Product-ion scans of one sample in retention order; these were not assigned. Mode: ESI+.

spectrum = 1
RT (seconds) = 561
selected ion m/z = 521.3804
#mz,I(rel)
84.0430,34
98.9841,33
183.1794,12
190.9014,6
198.1846,9
266.2493,8
267.1654,8
281.1601,7
351.2568,6
479.3238,14
480.3222,11
519.3293,10
519.4804,13
521.3870,100

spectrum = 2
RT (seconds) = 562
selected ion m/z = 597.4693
#mz,I(rel)
166.0991,15
215.1454,9
236.2401,14
237.2392,7
264.2680,23
292.2945,8
311.3169,11
532.4654,10
576.5725,17
577.5778,21
578.5678,8
594.5257,7
595.9108,8
597.4694,100

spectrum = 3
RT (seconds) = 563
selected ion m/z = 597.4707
#mz,I(rel)
117.0880,17
124.0887,11
166.0969,18
236.2341,31
237.2399,14
264.2713,35
265.2688,32
292.2934,19
293.3053,18
328.3261,13
576.5771,81
577.5765,25
595.2592,11
597.4720,100

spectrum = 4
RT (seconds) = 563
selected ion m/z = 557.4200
#mz,I(rel)
98.9857,8
122.0797,4
124.0516,7
124.0866,79
125.0746,17
126.0656,22
201.1756,4
259.2389,3
435.3878,4
539.5301,4
544.5055,4
554.8763,5
555.4373,5
557.4180,100

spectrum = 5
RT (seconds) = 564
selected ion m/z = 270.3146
#mz,I(rel)
85.1023,7
99.1164,3
141.1638,3
162.1022,3
189.0906,2
198.1072,3
202.0963,3
230.1335,2
253.1250,3
268.2569,2
270.3167,100

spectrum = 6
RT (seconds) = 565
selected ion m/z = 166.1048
#mz,I(rel)
83.0621,2
84.0434,3
120.0822,3
121.0750,6
122.8573,2
124.0856,100
124.1391,2
125.0683,7
125.0907,2
148.0870,9

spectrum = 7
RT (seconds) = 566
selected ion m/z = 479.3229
#mz,I(rel)
83.0848,3
98.9837,100
99.0754,3
116.9925,7
256.2659,2
267.1700,10
268.1372,2
268.1709,5
311.1363,5
431.3580,8
435.3593,17
436.3624,2
459.3636,2
479.3253,62

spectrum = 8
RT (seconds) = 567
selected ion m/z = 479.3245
#mz,I(rel)
98.9835,100
124.9403,5
165.0545,5
267.1700,20
268.1751,6
269.1736,4
308.3029,3
309.2157,2
311.1327,6
435.3615,12
436.3618,6
460.3297,2
477.4752,4
479.3256,61

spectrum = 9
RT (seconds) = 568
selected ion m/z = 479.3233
#mz,I(rel)
98.9836,100
100.9922,4
116.9946,5
124.9357,5
142.9491,3
167.0709,6
267.1741,17
311.1279,7
360.2267,3
431.3486,5
435.3566,11
436.3723,6
467.4576,3
479.3243,85

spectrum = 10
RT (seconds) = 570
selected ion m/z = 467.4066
#mz,I(rel)
89.0512,1
159.1346,1
208.1691,1
258.8965,1
283.1905,2
294.0856,1
363.1833,2
405.7013,2
451.6578,2
464.3790,1
464.4206,1
464.5420,1
464.7586,1
467.4074,100

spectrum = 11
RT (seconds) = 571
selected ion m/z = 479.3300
#mz,I(rel)
98.9835,100
133.1054,6
168.0744,4
185.1152,4
229.2329,4
242.2834,6
267.1779,8
280.0360,5
283.1799,4
311.1305,17
421.2024,4
435.3587,15
436.3633,18
437.3727,3

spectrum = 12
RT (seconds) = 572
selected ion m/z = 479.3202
#mz,I(rel)
80.9747,3
98.9824,48
99.9816,3
107.0848,3
124.9366,4
256.2644,3
267.1724,14
268.1772,5
311.1349,6
432.3496,3
435.3514,7
436.3532,5
437.4309,3
479.3229,100

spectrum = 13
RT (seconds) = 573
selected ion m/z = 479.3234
#mz,I(rel)
98.9838,73
116.9922,6
124.9381,8
252.8528,4
267.1743,13
311.1412,10
340.3009,6
421.2208,4
431.3496,3
435.3580,6
436.3643,5
477.2711,3
477.4271,5
479.3221,100

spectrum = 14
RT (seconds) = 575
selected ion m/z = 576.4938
#mz,I(rel)
139.0822,5
140.0695,6
145.0724,6
152.0819,4
165.0855,6
201.7721,5
257.1360,6
276.1127,5
395.0826,5
430.1895,5
573.3655,11
573.6117,8
574.3942,14
576.4896,100

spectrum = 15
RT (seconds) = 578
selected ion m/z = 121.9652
#mz,I(rel)
121.0773,25
121.9660,100
122.0541,10
122.0722,33
122.0955,29

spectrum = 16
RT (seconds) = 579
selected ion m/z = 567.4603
#mz,I(rel)
227.2041,4
253.2175,3
310.3071,9
327.3396,4
397.4484,3
525.0110,3
540.0054,3
564.4333,54
564.9332,23
565.4347,5
565.5190,4
565.5731,6
565.9211,4
567.4578,100

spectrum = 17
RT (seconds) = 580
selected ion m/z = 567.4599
#mz,I(rel)
87.0473,1
132.1049,3
227.1998,1
230.1994,1
282.2766,3
435.3548,1
564.3762,1
564.4267,6
564.5155,1
565.2949,1
565.3450,1
565.5664,4
565.9413,1
567.4589,100

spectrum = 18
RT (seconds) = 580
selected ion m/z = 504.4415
#mz,I(rel)
97.1022,6
111.1155,7
117.0873,8
127.1525,6
141.1716,9
253.2736,8
308.3007,8
311.3326,11
326.3071,8
369.3754,9
457.2824,20
501.3242,11
502.3726,8
504.4414,100

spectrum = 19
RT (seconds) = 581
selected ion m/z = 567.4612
#mz,I(rel)
83.0865,2
130.0878,1
132.1006,2
271.2531,2
280.3028,2
282.2750,3
310.3033,2
326.2955,2
327.3433,2
552.5450,2
564.4385,4
564.9600,2
565.5650,5
567.4590,100

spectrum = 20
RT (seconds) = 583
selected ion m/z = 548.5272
#mz,I(rel)
85.0928,35
127.1138,37
206.1404,37
262.2466,32
296.3292,38
311.3232,38
355.2888,35
414.8474,33
479.3369,45
503.4606,62
507.3319,32
532.5167,100
545.4009,62
548.5216,69

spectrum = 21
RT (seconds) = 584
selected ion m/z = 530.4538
#mz,I(rel)
99.9877,7
147.9052,5
155.0767,6
162.9560,5
231.0434,5
235.1546,5
316.8424,5
353.2919,5
478.0587,5
525.8945,6
527.3873,14
527.4572,83
528.4553,11
530.4551,100

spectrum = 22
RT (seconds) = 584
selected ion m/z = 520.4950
#mz,I(rel)
87.0568,22
123.1120,15
170.9625,16
191.1505,15
253.2940,47
254.2903,19
283.2562,16
315.1858,14
323.3167,16
369.3636,17
479.2881,18
479.3251,68
500.4499,18
503.4671,100

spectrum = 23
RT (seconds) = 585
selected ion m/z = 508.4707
#mz,I(rel)
226.2161,8
236.1696,6
253.2625,6
254.2493,24
255.2510,6
282.2794,34
308.2952,100
309.2971,36
326.3083,32
327.3092,12
461.3859,5
505.3392,8
506.3134,6
508.4763,9

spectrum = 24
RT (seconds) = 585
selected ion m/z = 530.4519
#mz,I(rel)
95.0609,13
111.1186,10
119.9165,13
183.1703,11
235.1611,12
428.3835,10
487.2844,9
499.7701,11
511.3860,10
527.3470,10
527.4559,78
527.6830,12
528.4133,15
530.4555,100

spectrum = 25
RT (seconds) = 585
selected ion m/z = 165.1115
#mz,I(rel)
83.0598,33
84.0420,13
123.0887,7
124.0866,95
125.0889,7
145.0187,5
147.0891,11
148.0896,12
165.1109,100

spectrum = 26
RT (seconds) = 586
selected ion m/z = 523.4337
#mz,I(rel)
83.0895,2
98.9841,2
111.1139,1
124.0836,1
124.9252,1
175.0343,2
253.2838,1
273.0172,1
290.1361,1
464.2386,2
479.3373,5
480.3216,2
518.1785,1
523.4328,100

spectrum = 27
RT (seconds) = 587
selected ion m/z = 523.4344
#mz,I(rel)
110.0705,2
203.1771,1
243.1545,2
270.3069,2
296.2929,2
364.3439,2
370.3627,2
479.3250,8
479.3911,2
480.3290,4
509.4018,1
520.3331,3
521.2274,1
523.4326,100

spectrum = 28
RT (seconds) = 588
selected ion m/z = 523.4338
#mz,I(rel)
101.0654,3
149.0285,4
149.1236,3
171.0338,3
199.0902,3
229.2124,4
243.1689,3
479.3263,11
480.3085,3
480.5727,4
509.4071,4
520.2927,3
521.4099,3
523.4343,100

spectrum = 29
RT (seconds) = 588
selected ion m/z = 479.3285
#mz,I(rel)
98.9826,21
124.9416,5
242.2880,3
311.1322,5
351.9645,2
394.4285,2
400.1729,2
435.3596,6
436.3450,2
459.2379,2
460.4669,2
476.4217,3
477.4716,3
479.3235,100

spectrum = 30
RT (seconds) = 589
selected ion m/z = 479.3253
#mz,I(rel)
98.9831,15
124.9359,3
175.0708,2
255.2295,2
268.1891,2
283.1786,2
311.1382,6
374.1089,2
435.3465,1
436.3678,2
459.4663,2
473.2621,1
476.3548,2
479.3252,100

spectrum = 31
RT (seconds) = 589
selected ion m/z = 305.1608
#mz,I(rel)
88.9787,4
91.0520,9
100.0770,4
168.0592,6
190.0173,4
212.2365,15
213.2520,4
258.0116,5
261.2393,6
303.3363,5
305.1576,100

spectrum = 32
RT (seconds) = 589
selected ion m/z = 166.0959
#mz,I(rel)
81.0425,4
84.0424,3
107.0535,3
120.0698,2
123.0914,3
124.0866,85
125.0820,13
148.0908,9
149.0900,3
149.1115,3
166.0962,100

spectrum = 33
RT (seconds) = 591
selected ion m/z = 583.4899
#mz,I(rel)
101.0948,5
109.0836,6
149.1062,5
168.0748,6
206.1409,8
215.1455,7
297.2571,6
318.1937,5
563.5282,6
581.2806,9
581.3582,6
581.3992,8
581.4784,92
583.4918,100

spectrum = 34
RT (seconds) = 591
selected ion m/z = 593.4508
#mz,I(rel)
197.2326,8
282.2787,8
303.1791,8
308.3433,9
421.0169,7
492.6006,8
530.5278,9
549.5275,7
577.4283,9
590.5317,8
591.3892,20
591.4838,14
591.5195,10
593.4500,100

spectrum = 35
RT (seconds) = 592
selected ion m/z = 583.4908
#mz,I(rel)
85.1009,2
111.1126,3
121.1041,2
164.0849,2
264.2685,2
268.2982,2
328.3241,2
421.2619,2
535.4329,2
553.4633,2
580.3612,3
580.5719,3
581.4771,34
583.4918,100

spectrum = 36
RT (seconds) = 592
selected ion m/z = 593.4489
#mz,I(rel)
85.0651,9
115.0779,10
157.0570,11
175.1301,9
265.2411,11
310.3064,9
344.9478,10
413.5070,9
519.2535,9
590.4250,10
590.5613,11
591.3900,15
591.4169,16
593.4503,100

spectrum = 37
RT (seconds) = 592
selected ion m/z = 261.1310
#mz,I(rel)
93.0672,5
205.0484,6
220.1715,5
259.2910,5
261.1307,100

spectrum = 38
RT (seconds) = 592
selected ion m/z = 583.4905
#mz,I(rel)
85.0997,1
95.0830,1
210.1732,1
251.1212,1
369.3762,1
537.5392,2
540.3564,1
543.0161,1
563.5396,1
565.8707,1
581.0599,1
581.2727,2
581.4741,17
583.4923,100

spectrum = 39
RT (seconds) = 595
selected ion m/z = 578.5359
#mz,I(rel)
83.0869,22
85.1026,27
227.1742,16
227.2004,80
228.2025,16
311.3236,19
369.3748,20
561.5110,100
562.5103,28
575.4089,38
575.4626,20
576.4161,32
576.4727,25
578.5417,18

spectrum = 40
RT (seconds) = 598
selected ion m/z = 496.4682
#mz,I(rel)
98.9836,18
133.0236,8
137.0096,11
156.9910,11
261.1711,8
296.2945,38
314.3143,14
329.3026,8
448.3675,9
453.9688,8
457.3285,11
476.9857,9
493.5306,8
494.5597,100

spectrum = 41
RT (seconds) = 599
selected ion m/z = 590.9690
#mz,I(rel)
80.9446,23
253.2899,19
310.3131,21
443.2222,19
503.6752,14
535.4070,12
587.4265,24
587.5524,52
588.4937,16
588.5544,23
588.8820,17
589.3148,14
589.3937,100
590.9713,19

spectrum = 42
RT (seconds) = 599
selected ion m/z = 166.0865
#mz,I(rel)
83.0602,16
84.0458,11
120.0834,5
124.0864,100
125.0789,14
137.1047,9

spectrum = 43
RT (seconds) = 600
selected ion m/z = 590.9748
#mz,I(rel)
80.9463,100
82.9455,32
99.1166,27
183.2138,38
359.7474,27
369.3678,32
479.3335,29
543.5052,29
587.4115,44
587.5232,59
587.9220,40
588.4345,42
588.5438,65
589.4124,78

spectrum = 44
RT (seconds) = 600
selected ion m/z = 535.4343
#mz,I(rel)
101.0675,5
175.1309,2
236.2340,2
252.2683,7
264.2682,100
265.2684,14
282.2783,14
283.2827,3
479.3213,3
501.6130,2
502.4868,7
520.5062,47
521.5054,5
535.4385,5

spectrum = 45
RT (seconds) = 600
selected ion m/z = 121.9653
#mz,I(rel)
94.0392,7
121.9644,100

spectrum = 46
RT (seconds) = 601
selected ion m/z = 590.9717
#mz,I(rel)
113.1375,24
128.1481,18
155.1822,20
184.0720,26
310.3058,26
331.2384,17
429.3614,17
540.8937,30
553.4482,17
587.5537,100
588.3949,39
588.5461,55
588.8760,22
589.3978,81

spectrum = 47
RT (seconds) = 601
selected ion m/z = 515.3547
#mz,I(rel)
155.0154,7
165.0973,6
252.8736,7
256.2670,6
284.1849,10
311.0040,6
314.2609,8
403.3969,6
439.3058,5
446.9629,7
479.3336,9
512.4990,22
513.3903,6
515.3550,100

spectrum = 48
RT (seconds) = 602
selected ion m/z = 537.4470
#mz,I(rel)
101.0688,6
264.2676,41
265.2749,11
282.2771,21
283.2582,4
419.2375,4
475.2916,6
477.1914,4
479.3308,5
502.4975,5
520.5085,13
521.4522,6
521.5364,4
537.4462,100

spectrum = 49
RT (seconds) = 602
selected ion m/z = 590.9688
#mz,I(rel)
80.9456,52
85.0999,36
151.0970,35
165.0694,39
273.2556,42
405.3111,53
547.3570,51
587.4884,36
587.5590,96
588.4256,53
588.5473,100
588.8713,61
589.3417,40
589.3733,44

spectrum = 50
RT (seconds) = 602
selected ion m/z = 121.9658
#mz,I(rel)
121.9649,100
122.0757,7
122.0956,24

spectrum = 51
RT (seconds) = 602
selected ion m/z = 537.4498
#mz,I(rel)
101.0753,2
197.0749,2
214.2551,2
264.2666,11
265.2659,3
282.2811,7
283.2697,3
441.8703,2
479.3316,3
480.3228,2
520.5060,7
521.5178,8
525.8371,2
537.4474,100

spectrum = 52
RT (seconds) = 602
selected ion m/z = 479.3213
#mz,I(rel)
98.9827,13
121.1004,2
213.1276,3
233.0287,2
267.1590,5
308.2971,3
310.0750,2
310.3100,2
311.1366,7
460.4564,2
462.4189,3
477.2167,3
477.2956,4
479.3262,100

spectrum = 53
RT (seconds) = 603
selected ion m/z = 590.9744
#mz,I(rel)
85.0990,41
154.1119,36
214.1248,39
253.2852,44
310.3118,31
369.3317,25
369.3701,25
523.4821,28
587.5526,100
588.4160,45
588.5692,31
588.9025,39
589.3901,39
589.4457,38

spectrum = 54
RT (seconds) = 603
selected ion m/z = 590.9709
#mz,I(rel)
118.0982,37
141.1053,42
147.0154,34
310.3193,66
369.3694,45
460.3009,35
505.3291,35
563.3798,43
582.4538,50
587.4561,34
587.5474,94
588.3870,100
588.5400,63
589.4282,61

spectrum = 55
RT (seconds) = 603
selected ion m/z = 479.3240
#mz,I(rel)
98.9829,19
116.9948,3
124.9363,7
142.9438,3
169.0946,3
173.0160,3
206.2445,5
244.0993,5
267.1630,3
299.0675,3
311.1307,6
431.3536,4
469.2794,3
479.3242,100

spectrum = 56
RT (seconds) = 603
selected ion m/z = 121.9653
#mz,I(rel)
94.0634,8
118.5690,9
121.9640,100

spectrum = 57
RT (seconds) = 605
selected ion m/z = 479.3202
#mz,I(rel)
95.0899,4
98.9837,12
124.9386,7
152.1091,3
184.8968,5
263.0710,4
267.1713,6
311.1401,5
431.3487,3
432.3653,9
459.4566,3
476.3087,3
476.4999,4
479.3251,100

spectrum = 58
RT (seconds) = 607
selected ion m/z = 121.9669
#mz,I(rel)
103.9552,10
121.9648,100

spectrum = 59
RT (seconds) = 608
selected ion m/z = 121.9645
#mz,I(rel)
93.0460,3
95.0581,3
121.9650,100

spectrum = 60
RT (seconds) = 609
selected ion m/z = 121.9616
#mz,I(rel)
82.0681,4
103.9555,4
121.9648,100

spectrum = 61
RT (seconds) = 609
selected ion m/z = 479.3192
#mz,I(rel)
98.9826,19
213.0850,3
214.0240,4
218.9182,3
235.2208,3
277.2154,3
311.1357,7
389.8499,4
430.2518,3
435.3534,5
477.3106,4
477.4843,3
477.5116,3
479.3247,100

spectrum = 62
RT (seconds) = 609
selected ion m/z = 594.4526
#mz,I(rel)
81.0301,3
280.2657,11
298.2697,3
312.3251,4
370.8036,4
429.4302,3
574.5634,5
578.5912,9
588.0756,3
591.3734,7
591.4717,6
592.4315,4
592.5690,16
594.4547,100

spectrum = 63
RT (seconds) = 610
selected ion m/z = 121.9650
#mz,I(rel)
98.9526,6
121.9659,100

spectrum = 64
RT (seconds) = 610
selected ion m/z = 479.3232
#mz,I(rel)
98.9847,10
124.9376,11
140.0695,3
145.1225,4
167.0677,3
311.1391,15
312.1399,5
313.1802,3
377.4031,3
411.0350,4
477.2094,3
477.2806,4
477.3149,3
479.3262,100

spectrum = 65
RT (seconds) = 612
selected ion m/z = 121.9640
#mz,I(rel)
103.9555,6
121.9655,100

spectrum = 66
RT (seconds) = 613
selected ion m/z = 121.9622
#mz,I(rel)
121.0740,8
121.9424,5
121.9648,100
122.0739,3
122.0950,9

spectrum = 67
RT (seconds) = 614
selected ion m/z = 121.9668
#mz,I(rel)
77.0387,4
100.9459,3
103.9526,4
121.9659,100

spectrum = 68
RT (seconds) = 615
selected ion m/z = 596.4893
#mz,I(rel)
90.9764,2
256.2625,2
281.9908,2
533.9116,2
578.5774,3
592.7166,2
593.0223,2
593.4519,100
593.6389,2
593.8550,2
593.9529,72
594.4507,35
594.9589,10
596.4949,27

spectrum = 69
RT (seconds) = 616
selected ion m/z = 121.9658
#mz,I(rel)
98.9400,5
103.9565,8
121.9660,100

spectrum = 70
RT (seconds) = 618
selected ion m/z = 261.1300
#mz,I(rel)
108.0544,8
191.1180,4
261.1297,100

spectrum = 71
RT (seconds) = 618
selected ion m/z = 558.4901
#mz,I(rel)
81.0309,8
124.0877,10
125.0685,10
189.1330,8
307.1160,10
362.3565,8
457.2802,14
555.4929,10
556.3555,9
556.4461,15
556.4714,17
556.5273,9
556.9647,9
558.4860,100

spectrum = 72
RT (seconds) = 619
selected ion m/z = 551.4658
#mz,I(rel)
157.1217,3
250.2573,4
251.2548,5
264.2681,19
265.2731,5
278.2865,5
282.2820,4
480.3244,8
516.5233,6
534.5205,21
535.5370,10
549.2367,4
549.5454,3
551.4645,100

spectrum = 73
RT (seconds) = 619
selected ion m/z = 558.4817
#mz,I(rel)
87.0419,28
123.0898,21
124.0811,30
226.9537,26
253.2663,27
489.0103,21
512.8652,37
515.3242,100
555.5746,28
555.6944,23
556.2209,23
556.3800,41
556.4175,30
556.5269,30

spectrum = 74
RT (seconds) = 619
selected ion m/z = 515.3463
#mz,I(rel)
90.9750,6
97.1047,5
147.0138,10
151.1137,7
308.9601,5
311.3025,6
325.1477,8
329.0519,6
450.2053,6
474.9874,6
489.8036,7
492.9629,6
513.3710,11
515.3523,100

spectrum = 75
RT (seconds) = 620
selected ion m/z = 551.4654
#mz,I(rel)
124.0906,2
206.1374,1
219.1760,1
264.1970,1
264.2647,3
271.2790,1
439.0097,1
479.3237,2
481.3107,1
516.5115,1
534.5283,8
535.5388,1
548.4108,2
551.4644,100

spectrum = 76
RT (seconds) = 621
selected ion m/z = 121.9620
#mz,I(rel)
95.8679,100
105.0695,58

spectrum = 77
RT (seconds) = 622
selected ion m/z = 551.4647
#mz,I(rel)
90.9763,1
123.0899,1
125.0542,1
130.0828,1
164.9223,1
227.1789,1
298.2804,1
298.3495,2
480.3215,2
481.3226,1
548.3066,2
548.3953,1
549.5851,1
551.4647,100

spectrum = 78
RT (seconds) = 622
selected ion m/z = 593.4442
#mz,I(rel)
99.1163,3
155.1767,2
183.2139,2
253.2924,1
273.1731,1
304.9833,1
311.3204,1
312.2593,1
320.8858,1
458.3926,1
526.8086,1
582.9727,1
591.4708,1
593.4509,100

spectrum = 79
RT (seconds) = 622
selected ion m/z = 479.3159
#mz,I(rel)
124.9330,5
142.9459,4
231.0826,4
256.1554,4
300.1479,4
301.1478,4
311.1463,4
312.0834,4
338.3359,3
344.8170,4
353.2652,4
410.3867,3
431.3540,4
479.3228,100

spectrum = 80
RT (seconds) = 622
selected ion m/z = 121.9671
#mz,I(rel)
121.0783,5
121.9446,6
121.9654,100
122.0930,5

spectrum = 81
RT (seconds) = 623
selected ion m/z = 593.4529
#mz,I(rel)
85.1025,1
126.1318,1
127.1443,1
169.1973,1
173.0162,1
253.2819,1
311.3335,3
369.3753,1
370.8139,1
471.8888,1
561.2692,1
582.4504,2
590.9743,1
593.4501,100

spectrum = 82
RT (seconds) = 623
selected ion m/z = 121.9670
#mz,I(rel)
121.0780,11
121.9652,100
122.0930,5

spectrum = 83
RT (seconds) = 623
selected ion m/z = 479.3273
#mz,I(rel)
80.8768,100
121.1017,82
124.9329,61
267.1663,48
267.9548,41
278.8152,45
311.1365,93
316.2923,52
341.1143,50
344.1577,59
352.1573,43
421.0139,48
422.2616,61
476.2979,43

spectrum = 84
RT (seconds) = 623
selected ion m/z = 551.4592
#mz,I(rel)
91.9196,7
135.1125,5
181.0940,4
187.1502,3
250.1448,3
284.1105,3
285.2701,3
327.1996,5
417.8753,3
467.3050,3
481.2597,5
504.2924,4
518.5108,4
551.4630,100

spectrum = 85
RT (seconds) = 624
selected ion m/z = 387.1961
#mz,I(rel)
163.0055,37
168.0335,31
318.9940,33
341.1967,100
368.3903,70
385.1768,23
385.2564,99

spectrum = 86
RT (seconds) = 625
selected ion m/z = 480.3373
#mz,I(rel)
98.9805,34
114.1315,45
124.9382,93
140.0773,48
159.1210,48
196.1340,40
283.1646,40
293.1426,83
338.9420,69
435.3855,43
453.2129,36
464.3566,36
477.4795,36
480.3354,100

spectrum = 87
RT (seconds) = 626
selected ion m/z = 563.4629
#mz,I(rel)
101.0693,6
177.1633,6
444.3630,6
493.3329,7
505.2751,5
515.3254,6
516.3172,5
534.8721,5
560.3929,9
560.5227,16
561.3270,100
561.5273,7
561.5607,7
563.4681,64

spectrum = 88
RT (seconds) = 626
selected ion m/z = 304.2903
#mz,I(rel)
81.0677,41
91.0557,59
139.0585,51
151.0173,100
168.0330,61
190.0298,35
191.0166,35
212.2338,57
214.9993,33
302.3051,33

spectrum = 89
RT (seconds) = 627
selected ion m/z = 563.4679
#mz,I(rel)
102.0267,6
130.1070,7
241.1015,6
242.2845,7
310.3072,10
311.2958,10
357.2651,6
443.2204,6
448.4776,6
515.3209,11
559.3809,6
560.3904,21
560.5117,14
561.3245,100

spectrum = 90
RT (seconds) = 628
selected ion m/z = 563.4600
#mz,I(rel)
93.0698,6
152.0059,6
304.2260,6
385.2313,8
401.2477,5
421.1529,8
426.9730,6
436.4738,7
560.3821,24
560.5226,25
561.2436,9
561.3253,100
561.5244,15
563.4621,40

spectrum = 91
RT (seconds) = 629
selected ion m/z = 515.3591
#mz,I(rel)
85.0248,5
101.0746,11
168.0337,7
193.0489,6
215.1284,5
283.2627,8
303.8926,8
314.9760,5
448.0353,6
448.3685,6
469.3089,6
497.3785,7
513.4921,7
515.3561,100

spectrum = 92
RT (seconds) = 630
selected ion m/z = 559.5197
#mz,I(rel)
87.0447,2
179.1034,2
226.9499,2
255.2308,2
354.2833,2
384.6722,2
468.2088,2
504.1569,2
515.3225,2
518.9761,2
556.3382,2
556.3873,3
557.4482,2
559.5198,100

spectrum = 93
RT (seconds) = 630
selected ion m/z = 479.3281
#mz,I(rel)
98.9827,8
124.9360,8
192.1110,6
226.9513,4
227.2093,6
311.1390,9
343.2072,4
414.9876,5
419.1306,4
435.3563,5
476.4688,5
477.2749,7
477.4422,5
479.3228,100

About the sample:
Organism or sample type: Homo sapiens
Mass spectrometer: maXis impact HD
Sample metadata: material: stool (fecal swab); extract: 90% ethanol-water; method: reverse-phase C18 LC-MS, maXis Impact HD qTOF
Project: American Gut Phase 1 - Metabolomics
Keywords: human, stool, fecal, metabolome
Repository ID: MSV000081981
